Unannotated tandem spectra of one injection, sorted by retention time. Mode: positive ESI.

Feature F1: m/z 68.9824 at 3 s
68.983, 32
69.044, 100

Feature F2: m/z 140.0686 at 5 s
53.000, 50
54.946, 25
80.992, 29
90.990, 17
96.078, 100
96.107, 3
122.992, 35
123.028, 2
140.067, 80

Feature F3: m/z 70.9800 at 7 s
70.980, 17
71.049, 100

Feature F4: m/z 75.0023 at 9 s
66.007, 43
66.311, 4
75.002, 100

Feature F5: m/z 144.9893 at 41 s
55.979, 6
69.033, 7
84.961, 30
84.986, 1
98.987, 6
99.042, 2
101.986, 3
116.946, 1
117.948, 3
121.928, 2
125.963, 2
126.938, 12
126.984, 7
135.944, 2
144.992, 100

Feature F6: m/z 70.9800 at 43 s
53.039, 27
56.965, 7
57.700, 14
70.979, 100

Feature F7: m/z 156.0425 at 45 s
56.965, 17
75.001, 18
76.914, 4
78.986, 100
85.943, 4
89.965, 12
96.995, 25
108.952, 22
112.056, 51
116.934, 50
119.934, 13
120.012, 12
120.954, 24
132.908, 26
132.931, 4
137.936, 4
138.951, 14
156.044, 81

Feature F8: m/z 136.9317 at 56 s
56.942, 13
60.936, 4
80.993, 6
88.951, 4
90.950, 8
92.963, 5
100.931, 15
106.942, 14
106.971, 5
108.933, 4
108.961, 7
108.988, 4
116.987, 3
118.940, 19
118.985, 10
119.011, 28
120.931, 12
136.930, 100

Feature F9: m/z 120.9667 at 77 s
58.035, 21
61.039, 100
61.079, 4
72.984, 23

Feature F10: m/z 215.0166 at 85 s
84.043, 33
98.919, 49
98.973, 3
168.949, 23
194.965, 39
215.016, 100

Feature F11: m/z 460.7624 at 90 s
80.945, 16
286.863, 7
340.805, 26
344.836, 3
362.977, 4
386.813, 3
386.935, 6
414.706, 9
422.740, 13
422.790, 46
422.820, 18
423.063, 9
424.751, 3
424.786, 78
424.896, 9
425.260, 5
425.993, 2
460.763, 100

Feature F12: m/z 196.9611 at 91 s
80.949, 100
98.985, 92
178.882, 11
178.913, 5
196.962, 94

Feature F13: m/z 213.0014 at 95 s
194.857, 3
194.888, 28
213.000, 100

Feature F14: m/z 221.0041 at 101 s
62.981, 16
88.998, 47
104.992, 59
105.020, 4
116.991, 54
128.992, 39
130.001, 2
138.022, 29
160.982, 100
168.946, 36
177.148, 12
177.892, 17
202.909, 15
202.997, 9
221.003, 12

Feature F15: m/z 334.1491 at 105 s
80.947, 13
82.945, 17
98.919, 17
113.983, 7
140.030, 7
140.067, 30
142.949, 5
144.990, 5
162.050, 6
180.904, 19
186.908, 9
216.870, 5
217.068, 100
218.990, 5
230.937, 7
240.846, 5
270.991, 9
279.965, 9

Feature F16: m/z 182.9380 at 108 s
118.918, 4
136.932, 100
164.959, 2
182.936, 82

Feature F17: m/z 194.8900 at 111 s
55.016, 45
80.949, 16
83.020, 46
99.863, 4
133.102, 16
135.002, 100
135.159, 11
135.910, 2
159.012, 27
171.914, 31
176.948, 8
177.018, 22
177.156, 10
194.891, 8

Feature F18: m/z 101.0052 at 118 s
55.017, 30
56.965, 100
68.981, 3
80.974, 4
82.978, 22

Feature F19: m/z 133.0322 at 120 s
53.036, 5
56.943, 27
60.973, 3
61.011, 59
68.981, 73
69.005, 4
70.061, 3
74.990, 15
75.010, 2
86.096, 14
86.951, 7
87.028, 100
88.981, 11
100.929, 4
114.994, 12
133.031, 39

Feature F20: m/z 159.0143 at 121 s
68.982, 70
69.016, 10
80.948, 56
80.973, 15
81.015, 3
84.956, 5
86.993, 8
94.996, 32
98.985, 6
100.992, 5
111.097, 7
113.009, 100
113.115, 5
115.007, 11
118.921, 5
122.984, 13
136.930, 14
140.951, 9

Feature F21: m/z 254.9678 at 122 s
62.981, 8
80.948, 13
135.001, 5
140.899, 9
142.949, 30
164.883, 2
164.931, 100
173.013, 7
177.087, 5
182.942, 10
194.964, 3
208.996, 5
219.019, 64
222.882, 3
231.984, 3
236.938, 2
237.003, 3

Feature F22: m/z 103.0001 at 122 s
58.064, 6
74.930, 2
84.960, 100
103.001, 63

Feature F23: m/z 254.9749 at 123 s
61.012, 10
62.981, 10
70.980, 7
74.928, 9
79.021, 6
80.947, 24
82.945, 9
100.990, 17
128.986, 27
135.001, 9
142.951, 8
147.114, 7
164.931, 100
173.013, 27
176.971, 7
182.940, 6
216.869, 6
218.909, 7

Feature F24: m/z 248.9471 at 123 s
147.003, 3
158.914, 2
176.880, 1
202.939, 6
203.039, 11
220.957, 4
230.940, 5
248.948, 100

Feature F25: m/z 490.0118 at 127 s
124.938, 18
136.062, 19
158.044, 2
240.912, 4
290.092, 12
328.858, 4
357.955, 7
358.798, 3
370.052, 4
374.023, 20
375.033, 4
392.033, 100
392.390, 3
393.034, 13
396.752, 3
400.818, 8
453.973, 3
490.005, 18

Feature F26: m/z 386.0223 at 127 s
130.085, 19
136.932, 72
174.014, 8
181.973, 5
190.939, 7
232.955, 52
250.937, 9
250.967, 16
253.983, 5
271.987, 100
278.875, 7
282.840, 5
303.843, 7
331.823, 6
340.879, 6
350.001, 15
356.015, 9
386.022, 20

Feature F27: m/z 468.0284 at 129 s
119.010, 31
120.966, 4
136.062, 19
158.044, 53
159.047, 5
235.000, 18
250.093, 12
254.948, 6
256.860, 5
298.809, 6
299.972, 4
348.072, 8
370.053, 100
371.055, 9
378.778, 6
428.991, 4
432.812, 5
454.841, 5

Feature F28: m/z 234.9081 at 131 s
80.947, 5
93.912, 1
136.934, 10
136.984, 24
137.046, 1
184.870, 10
184.894, 2
216.874, 17
216.893, 16
216.952, 13
217.961, 1
234.908, 100

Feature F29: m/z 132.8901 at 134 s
57.018, 13
61.030, 5
68.983, 8
75.042, 10
86.954, 8
86.990, 9
88.968, 100
100.113, 3
100.981, 12
101.009, 86
111.010, 4
114.988, 70
128.985, 7
132.890, 73

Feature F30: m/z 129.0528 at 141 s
56.942, 29
57.032, 22
68.998, 100
77.000, 13
77.942, 39
77.963, 6
77.982, 3
78.955, 9
97.003, 29
100.988, 15

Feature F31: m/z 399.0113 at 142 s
124.991, 17
140.987, 9
143.002, 14
168.979, 9
186.993, 13
194.965, 5
206.984, 100
212.998, 8
224.996, 7
238.920, 7
265.987, 6
267.005, 19
282.840, 6
293.019, 39
295.000, 7
319.000, 7
363.010, 7
381.030, 21

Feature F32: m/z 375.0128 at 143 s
55.016, 9
163.975, 7
191.018, 18
194.971, 8
206.985, 89
232.955, 13
233.990, 7
244.870, 12
245.994, 7
258.983, 7
274.946, 8
276.894, 10
284.879, 8
288.999, 12
304.011, 10
318.880, 10
332.008, 100
375.013, 14

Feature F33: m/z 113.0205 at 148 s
64.985, 2
84.960, 13
94.939, 7
95.008, 19
96.948, 5
113.021, 100

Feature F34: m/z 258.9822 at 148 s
80.948, 63
82.941, 11
90.980, 38
112.956, 36
123.058, 14
126.967, 19
136.927, 13
137.041, 26
142.920, 20
142.948, 29
154.970, 100
164.929, 77
187.056, 59
204.904, 22
212.935, 13
212.996, 15
240.876, 27
250.866, 24

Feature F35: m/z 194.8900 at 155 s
80.947, 12
96.925, 7
98.988, 14
131.117, 2
142.892, 11
156.962, 7
162.941, 17
162.992, 7
171.954, 7
174.974, 3
174.990, 6
176.865, 29
176.943, 14
176.965, 24
176.994, 2
186.116, 29
186.172, 1
194.892, 100

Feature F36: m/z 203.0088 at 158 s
74.931, 26
82.943, 8
90.979, 16
90.991, 3
97.933, 2
100.110, 10
104.958, 13
120.956, 8
138.963, 56
139.024, 3
152.981, 100
153.046, 3
166.989, 18
203.009, 95

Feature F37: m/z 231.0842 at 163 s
54.040, 48
55.016, 32
64.975, 40
70.063, 17
124.988, 39
129.000, 20
151.871, 7
152.902, 100
154.914, 92
166.960, 32
167.023, 100
180.974, 48
186.916, 80
194.863, 98
194.932, 3
202.908, 55
213.062, 23
231.084, 89

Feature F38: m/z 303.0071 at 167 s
80.946, 7
98.982, 20
141.018, 12
144.940, 9
184.980, 100
185.954, 11
194.923, 11
212.916, 6
220.884, 10
225.006, 8
225.949, 9
234.927, 8
238.977, 9
246.876, 6
248.846, 10
248.875, 8
252.992, 20
284.893, 7

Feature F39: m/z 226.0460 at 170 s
84.956, 4
93.936, 15
112.050, 7
131.953, 10
150.977, 7
167.962, 9
173.020, 23
173.054, 2
174.964, 21
184.981, 9
188.862, 5
198.910, 3
208.915, 11
226.044, 100

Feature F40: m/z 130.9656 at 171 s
60.045, 5
84.959, 100
85.030, 2
85.046, 4
86.096, 2
86.971, 4
130.964, 40

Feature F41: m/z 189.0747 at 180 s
56.966, 24
74.930, 6
74.974, 15
84.959, 17
86.976, 89
98.973, 6
100.990, 8
102.940, 8
114.974, 9
120.952, 19
122.968, 11
124.994, 10
134.945, 8
143.002, 100
152.904, 28
152.979, 13
170.944, 6
170.988, 5

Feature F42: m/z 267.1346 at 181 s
80.947, 34
84.079, 48
86.056, 12
96.044, 34
110.095, 16
112.074, 19
126.090, 40
130.085, 34
136.929, 19
154.084, 24
158.035, 12
196.873, 19
198.931, 25
200.964, 14
212.941, 16
224.115, 14
262.929, 23
267.134, 100

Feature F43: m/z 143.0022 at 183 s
58.931, 1
82.945, 1
86.976, 11
99.980, 1
106.955, 2
107.034, 1
108.044, 7
114.986, 5
124.941, 11
124.965, 5
124.994, 1
126.934, 8
143.001, 100

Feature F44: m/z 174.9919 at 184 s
84.961, 11
103.024, 2
118.992, 2
128.985, 10
136.961, 8
138.999, 1
142.918, 8
143.002, 31
143.057, 1
147.021, 5
147.044, 1
156.930, 4
156.973, 5
157.013, 3
157.930, 1
158.021, 3
174.990, 100

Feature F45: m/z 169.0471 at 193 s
56.963, 4
68.981, 10
78.964, 4
95.006, 5
103.012, 5
104.927, 11
104.942, 14
116.992, 5
118.921, 82
119.009, 17
122.988, 12
124.957, 13
130.983, 12
133.022, 10
136.932, 100
140.903, 5
141.040, 6
158.962, 4

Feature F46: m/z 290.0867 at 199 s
76.929, 13
96.940, 10
155.000, 13
158.043, 100
164.932, 8
174.955, 16
177.855, 11
183.912, 12
226.039, 18
227.837, 12
230.922, 15
238.841, 6
240.881, 11
244.058, 25
254.842, 7
257.882, 27
261.059, 9
290.088, 76

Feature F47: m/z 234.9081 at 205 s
99.043, 5
170.872, 7
188.877, 10
189.047, 7
189.079, 1
198.940, 12
198.983, 1
202.796, 4
202.901, 19
202.969, 13
210.152, 3
216.823, 5
216.873, 3
216.901, 5
216.945, 2
216.991, 5
234.906, 100

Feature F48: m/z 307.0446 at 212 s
84.046, 60
84.958, 53
131.043, 91
175.002, 93
178.903, 47
210.851, 53
216.873, 49
220.880, 100
222.862, 36
224.907, 93
234.896, 42
237.854, 47
239.944, 58
242.885, 41
248.864, 38
250.904, 37
270.853, 71
288.808, 38

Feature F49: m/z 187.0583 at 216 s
80.947, 3
96.959, 2
136.931, 13
154.985, 3
155.044, 6
155.078, 1
168.957, 47
168.989, 8
187.059, 100

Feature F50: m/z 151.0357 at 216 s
55.013, 4
89.062, 45
101.012, 1
103.014, 2
118.976, 7
118.991, 11
122.950, 10
132.890, 40
132.965, 13
132.996, 10
133.026, 20
133.085, 8
134.941, 4
151.036, 100

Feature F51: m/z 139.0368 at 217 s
74.930, 100
75.003, 36
77.017, 22
80.947, 28
84.960, 23
88.952, 34
91.938, 12
92.897, 4
106.991, 7
113.981, 4
120.954, 12
121.074, 13

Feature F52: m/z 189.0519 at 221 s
56.966, 48
74.930, 100
80.948, 64
84.961, 94
85.943, 42
86.975, 58
90.898, 34
104.959, 51
116.933, 36
121.955, 98
134.941, 52
138.966, 25
143.035, 64
152.982, 100
166.927, 49
169.975, 21
170.945, 52
172.825, 21

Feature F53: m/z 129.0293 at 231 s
68.981, 15
74.952, 1
84.961, 15
85.014, 5
96.933, 1
97.003, 12
100.931, 13
100.992, 7
101.010, 3
101.023, 1
101.058, 5
104.003, 6
105.969, 5
109.025, 6
111.006, 2
111.044, 7
125.991, 1
129.031, 100

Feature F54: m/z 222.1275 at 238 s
68.923, 3
74.929, 11
152.980, 15
153.003, 2
158.906, 5
172.944, 8
177.883, 4
186.888, 15
186.951, 21
189.952, 9
190.956, 7
190.990, 1
204.933, 8
222.127, 100

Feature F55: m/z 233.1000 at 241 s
62.981, 16
80.949, 5
84.959, 6
86.974, 18
100.991, 5
111.011, 7
117.074, 6
123.909, 7
136.932, 35
155.001, 16
169.047, 16
174.975, 8
186.963, 7
196.918, 8
197.003, 5
215.089, 100
228.930, 6
233.100, 97

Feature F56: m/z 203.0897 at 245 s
56.966, 15
84.960, 24
95.033, 3
120.952, 6
122.968, 20
122.990, 3
136.934, 12
136.984, 18
142.977, 5
152.978, 36
162.933, 14
166.992, 23
170.990, 8
171.063, 100
174.915, 10
184.963, 14
185.027, 5
203.091, 18

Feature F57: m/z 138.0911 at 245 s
76.928, 5
76.938, 2
102.007, 7
102.027, 1
109.949, 13
109.978, 1
110.001, 1
110.017, 1
110.094, 3
110.959, 1
122.063, 1
122.940, 4
138.092, 100

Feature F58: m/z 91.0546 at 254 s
56.964, 4
58.953, 100
58.969, 16
60.985, 9
62.964, 37
62.981, 12
63.063, 3
65.038, 3
74.931, 14
80.974, 4
91.054, 74

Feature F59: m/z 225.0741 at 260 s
80.947, 26
80.960, 5
84.960, 86
132.899, 76
132.959, 4
141.901, 8
146.028, 14
148.143, 4
156.957, 100
160.938, 76
164.902, 28
170.857, 48
170.933, 56
174.928, 8
178.911, 52
190.871, 13
192.940, 99
225.074, 70

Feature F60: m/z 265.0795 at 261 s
74.931, 12
80.949, 9
84.959, 15
100.988, 13
120.079, 24
121.061, 19
122.075, 9
136.931, 27
149.033, 100
158.995, 28
165.941, 33
176.889, 39
181.962, 13
203.891, 8
205.144, 18
214.877, 26
246.931, 12
265.082, 38

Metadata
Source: Mus musculus
Acquired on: 6545 Q-TOF LC/MS
Study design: Bronchoalveolar lavage fluid from mice with or without induced acute respiratory distress syndrome was analysed by untargeted metabolomics. ARDS mice were treated with engineered extracellular vesicles carrying IL-10 or IL-4, and compared with sham-treated and LPS-only mice and with healthy controls.
Latitude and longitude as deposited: 40.00 N, 83.02 W
Material: bronchoalveolar lavage fluid
Treatment: untreated control
Extract: chloroform-methanol-water (1:3:1)
Health: healthy
Project: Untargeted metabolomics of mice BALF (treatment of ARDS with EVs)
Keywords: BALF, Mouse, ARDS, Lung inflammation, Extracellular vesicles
